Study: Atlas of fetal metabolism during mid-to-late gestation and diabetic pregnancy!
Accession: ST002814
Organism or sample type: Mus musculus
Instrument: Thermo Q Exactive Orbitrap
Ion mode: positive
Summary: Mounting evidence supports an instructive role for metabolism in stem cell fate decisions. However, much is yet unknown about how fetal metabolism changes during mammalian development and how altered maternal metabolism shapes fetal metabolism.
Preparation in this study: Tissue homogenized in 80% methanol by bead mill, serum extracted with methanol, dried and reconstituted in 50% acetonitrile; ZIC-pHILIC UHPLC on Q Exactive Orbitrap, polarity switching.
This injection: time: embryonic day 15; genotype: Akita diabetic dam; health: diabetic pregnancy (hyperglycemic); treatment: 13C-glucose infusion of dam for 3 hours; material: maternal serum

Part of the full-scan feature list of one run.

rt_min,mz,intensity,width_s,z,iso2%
1.84,518.321,3.3e5,22,-,-
1.84,123.080,3.3e5,25,-,-
1.84,204.122,3.3e5,17,-,-
1.84,426.356,2.8e5,14,-,-
1.84,318.190,2.3e5,25,-,-
1.88,453.403,3.7e5,17,-,-
1.88,272.257,3.5e5,22,-,-
1.88,274.164,3.4e5,22,-,-
1.88,72.044,3.3e5,19,-,-
1.88,450.174,3.1e5,17,-,-
1.88,282.207,2.9e5,17,-,-
1.88,149.117,1.6e5,23,-,-
1.93,186.112,3.6e5,17,-,-
1.93,533.324,3.0e5,11,-,-
1.93,179.063,2.4e5,14,-,-
1.93,256.154,2.2e5,28,-,-
1.98,216.159,2.9e5,22,-,-
1.98,140.106,2.7e5,17,-,-
1.98,226.143,2.7e5,20,-,-
2.02,285.132,3.4e5,20,-,-
2.02,244.154,3.2e5,17,-,-
2.02,72.044,3.0e5,20,-,-
2.02,139.111,3.0e5,42,-,-
2.02,166.122,3.0e5,8,-,-
2.02,149.023,2.9e5,44,-,-
2.02,230.139,2.0e5,134,-,-
2.02,107.085,1.5e5,14,-,-
2.07,201.236,3.1e5,20,-,-
2.07,247.053,2.5e5,14,-,-
2.07,563.202,2.0e5,17,-,-
2.07,509.277,1.8e5,44,-,-
2.07,217.171,1.8e5,17,-,-
2.11,144.101,1.8e5,36,-,-
2.11,217.154,1.4e5,38,-,-
2.16,197.093,2.5e5,29,-,-
2.16,187.126,1.1e5,148,-,-
2.16,320.255,8.6e4,17,-,-
2.16,672.338,8.3e4,14,-,-
2.22,460.280,1.5e5,20,-,-
2.22,146.059,1.4e5,33,-,-
